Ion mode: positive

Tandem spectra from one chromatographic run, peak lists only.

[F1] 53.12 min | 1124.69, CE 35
#mass;rel_int (%)
1065.66;100
1066.63;87
1105.66;24
1106.66;24
994.58;8
995.64;5
1037.69;4
1095.66;4

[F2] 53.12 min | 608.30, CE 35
#mass;rel_int (%)
547.31;100
548.30;42
575.28;6
549.27;4

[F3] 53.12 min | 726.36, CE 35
#mass;rel_int (%)
613.48;100
608.86;69
708.49;62
615.02;50
373.31;30
614.11;27
595.00;22
655.44;21
583.28;20
627.51;16
559.19;15
640.75;15
429.13;14
317.22;13

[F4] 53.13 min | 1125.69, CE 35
#mass;rel_int (%)
1067.65;100
1066.65;75
1107.70;26
1106.66;16
996.68;7
995.65;5
1039.59;5
1097.74;4

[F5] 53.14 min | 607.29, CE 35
#mass;rel_int (%)
547.31;100
548.29;21
575.26;7

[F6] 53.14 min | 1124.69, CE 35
#mass;rel_int (%)
1066.62;100
1065.67;77
1106.69;21
1105.81;19
995.63;7
994.61;6
1038.67;4
1096.65;3
1095.67;3

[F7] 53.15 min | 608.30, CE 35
#mass;rel_int (%)
547.34;100
548.31;54
575.27;6
549.40;4
576.31;3
579.37;3

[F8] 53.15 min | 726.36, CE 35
#mass;rel_int (%)
613.29;100
401.29;39
523.88;36
433.13;34
614.47;28
609.24;27
581.67;26
707.20;24
441.29;24
558.09;19
654.54;12
612.46;10
594.43;9
352.42;7

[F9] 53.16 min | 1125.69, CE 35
#mass;rel_int (%)
1066.68;100
1067.65;63
1106.64;27
1107.66;17
1065.98;14
995.63;9
1096.61;4
996.73;4
1038.69;4

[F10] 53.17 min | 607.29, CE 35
#mass;rel_int (%)
547.26;100
548.36;21
575.30;6
395.27;3

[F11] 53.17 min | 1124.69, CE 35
#mass;rel_int (%)
1065.69;100
1066.64;97
1105.64;23
1106.67;23
994.53;7
995.57;7
1038.60;4
1095.62;4
1037.59;3
1096.74;3

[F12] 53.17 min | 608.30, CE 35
#mass;rel_int (%)
547.33;100
548.32;38
575.29;6
579.30;3

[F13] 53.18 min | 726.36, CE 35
#mass;rel_int (%)
613.28;100
707.84;46
389.68;29
609.18;28
596.05;28
414.22;23
467.67;20
315.38;18
597.47;15
708.77;15
469.48;14
371.29;13
459.07;12
479.58;12

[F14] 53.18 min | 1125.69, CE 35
#mass;rel_int (%)
1067.61;100
1066.57;80
1107.66;26
1106.61;15
996.67;8
1097.68;4
995.64;4
1039.74;3

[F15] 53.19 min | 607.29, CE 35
#mass;rel_int (%)
547.28;100
548.38;18
575.31;6
395.19;3

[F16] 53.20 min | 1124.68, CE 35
#mass;rel_int (%)
1066.65;100
1065.65;81
1106.69;24
1105.73;17
995.63;7
994.61;6
1096.69;5

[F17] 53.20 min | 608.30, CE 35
#mass;rel_int (%)
547.29;100
548.32;43
575.28;6

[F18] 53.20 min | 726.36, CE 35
#mass;rel_int (%)
707.49;100
613.50;63
631.43;33
614.36;31
353.14;28
679.31;26
627.80;25
674.59;21
612.35;21
582.24;20
596.66;19
609.69;19
641.52;18
665.94;16

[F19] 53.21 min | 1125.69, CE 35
#mass;rel_int (%)
1066.68;100
1067.64;99
1106.60;31
1107.66;27
1065.96;15
995.71;6
996.75;6
1096.67;5
1097.67;4
864.57;3
1039.77;3
995.04;3

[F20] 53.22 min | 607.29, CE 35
#mass;rel_int (%)
547.30;100
548.39;17
575.32;7

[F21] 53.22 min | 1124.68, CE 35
#mass;rel_int (%)
1066.64;100
1065.71;82
1106.67;24
1105.65;18
995.53;7
994.55;6
1038.70;4
1096.84;3

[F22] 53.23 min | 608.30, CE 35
#mass;rel_int (%)
547.36;100
548.32;42
575.28;7
549.32;4
579.34;3

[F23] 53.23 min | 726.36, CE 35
#mass;rel_int (%)
613.10;100
708.64;69
697.54;28
670.78;26
536.09;23
613.84;22
609.22;21
695.34;21
707.52;19
622.29;18
655.35;17
596.61;15
627.65;15
636.32;14

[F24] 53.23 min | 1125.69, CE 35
#mass;rel_int (%)
1067.69;100
1066.79;71
1107.61;35
1106.58;11
996.54;8
1065.95;7
1097.71;5
1039.70;5
995.59;4

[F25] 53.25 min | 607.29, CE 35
#mass;rel_int (%)
547.29;100
548.34;20
575.27;7

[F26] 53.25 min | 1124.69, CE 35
#mass;rel_int (%)
1066.64;100
1065.70;66
1106.64;26
1105.64;14
995.60;9
994.62;5
1096.72;4
1038.61;4

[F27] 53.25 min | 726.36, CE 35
#mass;rel_int (%)
707.48;100
613.54;74
609.19;56
595.38;23
627.58;17
612.86;17
451.25;16
599.60;14
708.33;14
667.71;11
576.46;11
371.81;9
597.28;9
291.09;9

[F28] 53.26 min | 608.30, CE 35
#mass;rel_int (%)
547.27;100
548.29;49
575.30;7
549.36;5
576.38;3

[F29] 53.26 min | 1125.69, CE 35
#mass;rel_int (%)
1067.67;100
1066.72;91
1107.69;25
1106.70;23
1066.06;16
995.63;7
996.64;6
1038.68;4
1039.66;4
1097.80;4
1096.67;3

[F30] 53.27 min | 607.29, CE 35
#mass;rel_int (%)
547.29;100
548.28;21
575.31;6
395.30;3

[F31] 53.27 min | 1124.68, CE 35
#mass;rel_int (%)
1065.66;100
1066.65;93
1106.66;23
1105.66;22
994.52;7
995.68;6
1095.61;4
1096.70;4
1037.64;4
1038.61;3

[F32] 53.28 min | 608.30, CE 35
#mass;rel_int (%)
547.37;100
548.34;38
575.28;6
549.44;3

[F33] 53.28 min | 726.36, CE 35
#mass;rel_int (%)
613.38;100
640.48;37
707.54;36
487.25;35
681.81;26
708.22;23
627.55;22
655.26;21
355.17;17
620.71;17
319.59;15
578.69;15
654.44;14
455.26;14

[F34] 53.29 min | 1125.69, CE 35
#mass;rel_int (%)
1066.61;100
1067.65;51
1106.67;21
1107.70;14
995.67;6
996.65;4
1096.62;3

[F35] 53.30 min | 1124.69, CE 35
#mass;rel_int (%)
1066.66;100
1065.69;87
1106.62;26
1105.66;20
995.56;6
994.59;6
1095.63;5
1038.73;5

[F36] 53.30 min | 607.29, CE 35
#mass;rel_int (%)
547.33;100
548.35;16
575.27;5

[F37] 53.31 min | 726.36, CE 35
#mass;rel_int (%)
613.43;100
707.49;84
627.53;47
428.81;35
527.65;34
621.91;29
614.52;22
679.76;21
596.38;20
529.44;20
313.21;19
708.68;17
575.05;17
448.60;17

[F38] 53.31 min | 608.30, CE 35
#mass;rel_int (%)
547.34;100
548.29;39
575.33;6
549.32;3

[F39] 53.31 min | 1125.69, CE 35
#mass;rel_int (%)
1066.67;100
1067.63;71
1106.64;24
1107.65;18
995.67;7
996.63;5
1038.67;3
1096.75;3

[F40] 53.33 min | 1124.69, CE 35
#mass;rel_int (%)
1066.64;100
1065.68;92
1106.64;25
1105.69;21
995.59;8
994.60;8
1038.63;4
1096.63;4
1095.61;3
1037.68;3

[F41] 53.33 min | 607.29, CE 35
#mass;rel_int (%)
547.33;100
548.32;16
575.22;6
395.31;3

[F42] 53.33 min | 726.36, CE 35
#mass;rel_int (%)
613.32;100
612.62;27
614.28;25
317.23;20
543.62;12
644.56;12
709.21;12
296.00;8
528.74;8
707.74;7
631.41;7
259.02;7
638.72;7
488.51;6

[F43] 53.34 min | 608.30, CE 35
#mass;rel_int (%)
547.34;100
548.33;41
575.32;6
395.23;3

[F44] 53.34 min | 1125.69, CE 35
#mass;rel_int (%)
1067.62;100
1066.62;83
1107.67;25
1106.64;18
996.58;6
995.56;6
1038.64;4
1039.63;4
1097.69;4
1096.71;3

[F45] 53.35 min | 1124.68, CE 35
#mass;rel_int (%)
1065.66;100
1066.64;92
1106.66;25
1105.71;23
995.62;7
994.56;6
1095.74;4
1038.68;4

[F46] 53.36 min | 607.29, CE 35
#mass;rel_int (%)
547.37;100
548.35;16
575.25;5
395.29;3

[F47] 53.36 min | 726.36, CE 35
#mass;rel_int (%)
613.41;100
468.16;22
707.55;21
608.46;19
614.43;19
387.35;18
473.18;16
358.52;14
622.68;14
463.48;14
597.51;13
708.69;10
433.23;10
636.59;10

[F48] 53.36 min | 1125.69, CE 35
#mass;rel_int (%)
1067.69;100
1066.86;71
1107.64;29
1066.15;19
1106.57;16
996.71;6
995.84;5
1097.69;5
1039.76;4
1038.80;4

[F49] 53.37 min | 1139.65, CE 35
#mass;rel_int (%)
1081.60;100
1121.59;37
1010.55;5
1053.60;3

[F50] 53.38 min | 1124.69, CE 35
#mass;rel_int (%)
1066.64;100
1065.61;50
1106.71;25
1105.65;12
995.68;6
994.61;5
1038.68;4
1096.67;3

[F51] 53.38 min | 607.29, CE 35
#mass;rel_int (%)
547.30;100
548.28;17
575.26;7
395.25;4

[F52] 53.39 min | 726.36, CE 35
#mass;rel_int (%)
613.46;100
596.38;52
694.64;47
627.53;45
708.51;44
609.03;43
468.40;40
623.72;38
707.34;37
599.40;35
614.36;35
612.80;32
523.35;30
654.43;30

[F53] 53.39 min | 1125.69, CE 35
#mass;rel_int (%)
1066.74;100
1067.62;91
1107.64;25
1106.67;24
1066.03;16
995.63;8
996.69;7
1038.72;4
1097.62;4
1096.59;4

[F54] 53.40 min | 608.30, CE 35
#mass;rel_int (%)
547.28;100
548.30;42
575.33;7
395.27;4

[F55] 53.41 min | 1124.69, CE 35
#mass;rel_int (%)
1066.62;100
1065.64;78
1106.62;24
1105.66;17
994.55;7
995.58;6
1038.62;3
1096.70;3

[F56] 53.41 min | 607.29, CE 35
#mass;rel_int (%)
547.32;100
548.35;18
575.25;7
395.35;4

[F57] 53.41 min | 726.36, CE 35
#mass;rel_int (%)
613.52;100
708.48;50
622.45;50
319.30;44
614.50;44
627.52;32
475.54;28
707.47;25
705.77;23
462.61;23
445.57;23
554.61;21
693.90;19
685.35;18

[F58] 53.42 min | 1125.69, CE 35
#mass;rel_int (%)
1067.61;100
1066.62;77
1107.67;28
1106.64;18
1065.85;9
996.63;6
995.61;5
1039.69;4
1097.64;4

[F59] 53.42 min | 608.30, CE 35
#mass;rel_int (%)
547.30;100
548.28;38
575.29;6
395.22;4

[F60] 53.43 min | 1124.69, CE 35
#mass;rel_int (%)
1066.60;100
1065.65;93
1106.68;25
1105.67;22
995.58;7
994.58;5
1038.62;4
1095.64;3
1096.68;3
1037.62;3
